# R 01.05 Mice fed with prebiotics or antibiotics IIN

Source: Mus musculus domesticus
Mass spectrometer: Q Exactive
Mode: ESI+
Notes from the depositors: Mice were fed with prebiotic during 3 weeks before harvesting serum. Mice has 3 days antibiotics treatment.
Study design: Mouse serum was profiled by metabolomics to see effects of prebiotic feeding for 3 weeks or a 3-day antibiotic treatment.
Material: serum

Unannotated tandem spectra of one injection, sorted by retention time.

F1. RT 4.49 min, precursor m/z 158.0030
55.9353 (78), 70.0658 (35), 78.9977 (150), 97.0081 (665), 106.9923 (495), 112.0760 (35), 125.0026 (999), 130.0081 (35)

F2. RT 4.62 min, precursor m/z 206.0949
118.0658 (68), 119.0687 (170), 133.0840 (44), 145.0842 (151), 146.0602 (182), 147.0635 (618), 160.0952 (59), 171.0634 (54), 188.0713 (34), 189.0740 (999)

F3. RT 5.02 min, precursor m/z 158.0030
55.9351 (68), 78.9977 (145), 97.0080 (696), 106.9922 (461), 120.0239 (53), 125.0026 (999), 130.0081 (78), 130.0648 (31), 141.0181 (40), 148.0181 (82), 158.0030 (37)

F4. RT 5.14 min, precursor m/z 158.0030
55.9351 (69), 78.9976 (123), 95.0862 (34), 97.0080 (715), 106.9923 (536), 120.0238 (57), 125.0026 (999), 130.0080 (76), 130.0653 (36), 148.0188 (89), 158.0026 (31)

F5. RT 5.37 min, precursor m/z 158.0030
55.9352 (37), 78.9977 (156), 97.0081 (719), 106.9923 (511), 120.0240 (43), 125.0027 (999), 130.0078 (86), 130.0652 (49), 148.0177 (81)

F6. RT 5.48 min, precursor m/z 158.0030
78.9976 (135), 84.0813 (30), 97.0081 (636), 106.9923 (433), 112.0765 (33), 120.0238 (69), 125.0027 (999), 130.0081 (76), 130.0649 (42), 148.0187 (111)

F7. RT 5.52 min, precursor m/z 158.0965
55.9352 (38), 78.9977 (154), 97.0081 (684), 106.9923 (443), 120.0237 (62), 125.0027 (999), 130.0078 (94), 141.0181 (59), 148.0186 (140), 158.0964 (823)

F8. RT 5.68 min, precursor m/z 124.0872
68.0594 (148), 96.0455 (348), 112.0395 (999), 124.0871 (918)

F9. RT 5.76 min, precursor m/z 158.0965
55.9350 (57), 78.9977 (160), 97.0080 (681), 106.9922 (460), 112.1123 (46), 120.0236 (70), 125.0026 (999), 130.0078 (102), 141.0177 (44), 148.0184 (113), 158.0962 (809)

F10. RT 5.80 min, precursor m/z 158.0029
55.9352 (37), 78.9976 (170), 97.0080 (707), 106.9923 (490), 112.1122 (31), 120.0237 (68), 125.0026 (999), 130.0079 (95), 141.0181 (49), 148.0186 (163)

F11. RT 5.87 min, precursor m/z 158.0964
55.9351 (49), 58.0659 (35), 78.9976 (137), 97.0080 (665), 106.9923 (454), 112.1124 (41), 120.0235 (65), 125.0026 (999), 130.0081 (89), 141.0180 (73), 148.0183 (118), 158.0964 (921)

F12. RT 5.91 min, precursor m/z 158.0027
78.9976 (142), 97.0081 (694), 106.9922 (404), 120.0241 (88), 125.0027 (999), 130.0079 (105), 141.0182 (55), 148.0186 (130)

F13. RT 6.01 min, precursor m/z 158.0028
78.9977 (153), 97.0081 (645), 106.9923 (444), 120.0236 (75), 125.0026 (999), 130.0079 (112), 148.0186 (123), 158.0023 (35)

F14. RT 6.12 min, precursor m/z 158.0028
55.9351 (38), 58.0658 (30), 78.9978 (152), 97.0081 (657), 106.9923 (486), 120.0236 (57), 125.0027 (999), 130.0081 (107), 141.0179 (34), 148.0182 (118), 158.0029 (32)

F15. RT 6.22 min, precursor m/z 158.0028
55.9352 (36), 78.9976 (143), 97.0081 (679), 106.9923 (479), 112.0759 (33), 120.0238 (76), 125.0026 (999), 130.0078 (130), 148.0185 (122), 158.0024 (36)

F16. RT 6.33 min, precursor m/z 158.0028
78.9978 (136), 97.0080 (593), 106.9923 (446), 120.0237 (43), 125.0026 (999), 130.0080 (85), 148.0185 (116)

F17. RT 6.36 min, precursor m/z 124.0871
96.0449 (334), 98.0865 (132), 112.0396 (716), 124.0871 (999)

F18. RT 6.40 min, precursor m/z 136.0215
50.9594 (27), 91.0547 (39), 136.0216 (999)

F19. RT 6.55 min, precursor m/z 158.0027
78.9976 (159), 97.0080 (681), 106.9923 (478), 120.0238 (84), 125.0026 (999), 130.0081 (93), 148.0186 (155)

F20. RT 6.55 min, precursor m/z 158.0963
55.9352 (33), 78.9977 (155), 97.0080 (669), 106.9923 (465), 120.0237 (59), 125.0026 (999), 130.0079 (87), 141.0180 (60), 148.0181 (117), 158.0963 (912)

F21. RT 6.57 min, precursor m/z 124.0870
95.1339 (132), 96.0445 (232), 101.9346 (118), 112.0397 (885), 124.0870 (999)

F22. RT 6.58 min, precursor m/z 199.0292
55.9352 (97), 74.0971 (358), 78.9976 (135), 97.0081 (355), 100.0758 (66), 106.9923 (525), 125.0026 (999), 128.9510 (59), 130.0080 (94), 135.9454 (30), 146.9613 (41), 148.0184 (114), 158.0028 (546), 176.0133 (252)

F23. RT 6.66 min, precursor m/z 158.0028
55.9351 (37), 78.9976 (161), 97.0081 (706), 106.9923 (454), 120.0236 (65), 125.0027 (999), 130.0080 (115), 141.0185 (47), 148.0184 (144)

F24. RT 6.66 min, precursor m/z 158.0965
55.9352 (51), 78.9976 (169), 97.0081 (662), 106.9924 (458), 120.0238 (67), 125.0027 (999), 130.0079 (109), 141.0175 (45), 148.0183 (145), 158.0965 (769)

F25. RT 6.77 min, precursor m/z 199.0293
55.9352 (78), 74.0971 (269), 78.9977 (126), 97.0080 (310), 100.0759 (50), 106.9923 (585), 125.0026 (999), 128.9508 (72), 130.0083 (73), 146.9612 (32), 148.0179 (84), 158.0027 (529), 158.9615 (44), 176.0133 (204)

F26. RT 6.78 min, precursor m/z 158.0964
55.9352 (36), 58.0659 (33), 78.9976 (138), 97.0080 (609), 106.9922 (487), 120.0238 (73), 125.0026 (999), 130.0079 (106), 141.0180 (55), 148.0188 (140), 158.0963 (853)

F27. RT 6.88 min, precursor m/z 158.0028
55.9351 (43), 78.9975 (128), 97.0080 (723), 106.9923 (419), 120.0236 (101), 125.0026 (999), 130.0079 (96), 148.0185 (115)

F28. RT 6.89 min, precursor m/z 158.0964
55.9352 (44), 78.9977 (161), 97.0081 (646), 106.9923 (477), 120.0237 (84), 125.0027 (999), 130.0080 (103), 141.0181 (47), 148.0188 (157), 158.0964 (814)

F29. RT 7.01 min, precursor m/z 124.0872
68.0205 (295), 96.0450 (214), 112.0397 (789), 124.0872 (999)

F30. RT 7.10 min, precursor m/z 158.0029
55.9352 (62), 78.9977 (154), 97.0081 (648), 106.9923 (489), 112.0762 (31), 120.0238 (92), 125.0027 (999), 130.0080 (112), 148.0186 (163), 158.0028 (32)

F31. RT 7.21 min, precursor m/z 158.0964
55.9351 (42), 78.9977 (149), 97.0081 (689), 106.9923 (474), 112.0755 (34), 117.9595 (31), 120.0240 (87), 125.0027 (999), 130.0081 (120), 141.0182 (60), 148.0184 (126), 158.0965 (858)

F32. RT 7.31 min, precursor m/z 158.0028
57.0708 (43), 58.0658 (36), 78.9977 (161), 88.0762 (50), 97.0081 (675), 106.9924 (484), 120.0238 (97), 125.0027 (999), 130.0081 (97), 130.0651 (33), 141.0183 (33), 148.0186 (145), 158.0028 (31)

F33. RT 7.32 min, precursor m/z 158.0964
55.9351 (70), 57.0707 (42), 78.9977 (132), 88.0764 (45), 97.0082 (719), 106.9924 (478), 120.0239 (69), 125.0027 (999), 130.0085 (109), 130.0656 (31), 131.0815 (37), 141.0181 (65), 148.0188 (153), 158.0965 (792)

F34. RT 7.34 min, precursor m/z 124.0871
96.0446 (265), 96.0807 (125), 112.0396 (679), 116.8864 (101), 124.0870 (999)

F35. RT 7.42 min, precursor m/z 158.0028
55.9353 (47), 78.9978 (185), 97.0081 (802), 106.9923 (591), 112.0766 (36), 120.0235 (71), 125.0026 (999), 130.0077 (143), 141.0184 (62), 148.0183 (190), 158.0027 (46)

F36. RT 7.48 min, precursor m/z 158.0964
55.9352 (35), 78.9975 (160), 97.0080 (712), 106.9923 (499), 112.0763 (34), 117.9594 (33), 120.0240 (100), 125.0026 (999), 130.0078 (107), 141.0179 (62), 148.0183 (154), 158.0963 (912)

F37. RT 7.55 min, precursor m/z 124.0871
96.0448 (323), 112.0395 (569), 120.0385 (87), 124.0871 (999)

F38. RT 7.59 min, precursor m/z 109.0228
55.9353 (581), 67.0550 (999), 67.9042 (656), 70.9426 (670), 81.0707 (786)

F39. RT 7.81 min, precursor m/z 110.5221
53.2046 (628), 72.9378 (999), 82.3157 (616), 85.5013 (626), 90.9485 (704)

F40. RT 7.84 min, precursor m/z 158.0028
55.9351 (34), 68.0207 (56), 78.9977 (158), 97.0081 (731), 102.0919 (33), 106.9923 (473), 120.0238 (70), 125.0027 (999), 130.0080 (145), 141.0182 (40), 148.0186 (170), 158.0027 (55)

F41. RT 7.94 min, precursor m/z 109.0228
67.0550 (999), 72.9381 (399), 81.0705 (256)

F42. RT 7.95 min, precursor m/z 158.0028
55.9351 (46), 78.9977 (176), 97.0080 (648), 102.0918 (36), 106.9923 (461), 112.0760 (36), 112.1129 (31), 120.0239 (61), 125.0026 (999), 130.0080 (150), 141.0182 (44), 148.0184 (131)

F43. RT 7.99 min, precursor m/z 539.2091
55.0550 (118), 83.0867 (52), 90.0328 (40), 91.9057 (41), 128.9247 (50), 292.7777 (40), 340.8786 (47), 525.5756 (49), 539.2101 (999)

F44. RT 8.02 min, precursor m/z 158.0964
55.9350 (45), 58.0658 (32), 78.9977 (159), 97.0080 (668), 106.9923 (485), 117.9600 (34), 120.0236 (91), 125.0026 (999), 130.0083 (101), 141.0182 (78), 148.0186 (172), 158.0963 (970)

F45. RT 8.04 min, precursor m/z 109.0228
67.0549 (999), 68.0503 (524), 72.9377 (544), 92.1189 (436)

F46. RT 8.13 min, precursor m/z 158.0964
78.9977 (179), 97.0080 (641), 106.9923 (427), 120.0241 (91), 125.0027 (999), 130.0081 (137), 141.0183 (69), 148.0184 (174), 158.0964 (850)

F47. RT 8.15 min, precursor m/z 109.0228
51.0412 (325), 67.0549 (999), 68.0503 (732), 68.9484 (499), 71.9408 (307), 79.8878 (342), 81.0705 (461), 82.0654 (333), 91.1081 (446)

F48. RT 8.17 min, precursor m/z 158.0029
78.9977 (167), 97.0081 (601), 106.9923 (462), 120.0240 (73), 125.0026 (999), 130.0076 (104), 130.0654 (34), 141.0178 (31), 148.0185 (168), 158.0027 (44)

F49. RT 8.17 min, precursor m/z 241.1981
75.0267 (386), 93.0371 (999), 116.0525 (229), 134.9607 (45), 200.2013 (109), 236.8868 (52), 241.1979 (250)

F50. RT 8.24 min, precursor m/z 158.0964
55.9350 (52), 78.9977 (133), 97.0080 (749), 106.9922 (451), 112.0760 (34), 117.9597 (38), 120.0237 (106), 125.0026 (982), 130.0077 (120), 130.0650 (31), 141.0182 (56), 148.0183 (180), 158.0963 (999)

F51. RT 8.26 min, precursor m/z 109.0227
66.9199 (443), 67.0548 (999), 68.0503 (636)

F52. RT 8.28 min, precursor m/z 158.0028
78.9976 (176), 97.0080 (643), 106.9923 (461), 112.0755 (34), 120.0238 (54), 125.0026 (999), 130.0080 (151), 141.0184 (44), 148.0184 (190)

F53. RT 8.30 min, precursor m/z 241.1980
57.0707 (49), 69.0708 (60), 75.0267 (434), 82.8917 (42), 93.0372 (999), 96.1107 (38), 116.0529 (188), 182.9633 (37), 200.2006 (79), 241.1978 (201)

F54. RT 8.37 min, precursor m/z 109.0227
67.0549 (999), 68.0501 (365), 83.0430 (310), 88.1151 (280)

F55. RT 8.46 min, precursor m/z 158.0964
55.9351 (63), 58.0659 (36), 78.9977 (143), 97.0081 (724), 106.9923 (480), 112.0759 (34), 120.0239 (104), 125.0027 (943), 130.0079 (149), 141.0182 (77), 148.0185 (141), 158.0964 (999)

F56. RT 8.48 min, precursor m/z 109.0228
67.0552 (999), 67.9292 (392), 68.0502 (593)

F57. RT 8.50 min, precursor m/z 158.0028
55.9351 (39), 78.9976 (177), 97.0080 (732), 106.9924 (498), 112.0762 (36), 120.0240 (101), 125.0027 (999), 130.0079 (102), 141.0182 (31), 148.0186 (175), 158.0032 (45)

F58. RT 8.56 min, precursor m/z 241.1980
57.0707 (46), 75.0267 (352), 93.0371 (999), 116.0533 (191), 200.2011 (75), 241.1978 (252)

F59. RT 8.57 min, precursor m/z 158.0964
55.9351 (65), 78.9978 (168), 95.0861 (30), 97.0081 (721), 106.9923 (469), 112.1122 (37), 120.0238 (77), 125.0026 (965), 130.0079 (127), 141.0181 (72), 148.0184 (176), 158.0964 (999)

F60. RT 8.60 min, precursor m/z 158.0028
55.9352 (36), 78.9976 (172), 97.0080 (667), 106.9923 (514), 112.1122 (37), 120.0237 (112), 125.0026 (999), 130.0080 (140), 130.0656 (30), 141.0177 (51), 148.0184 (157)
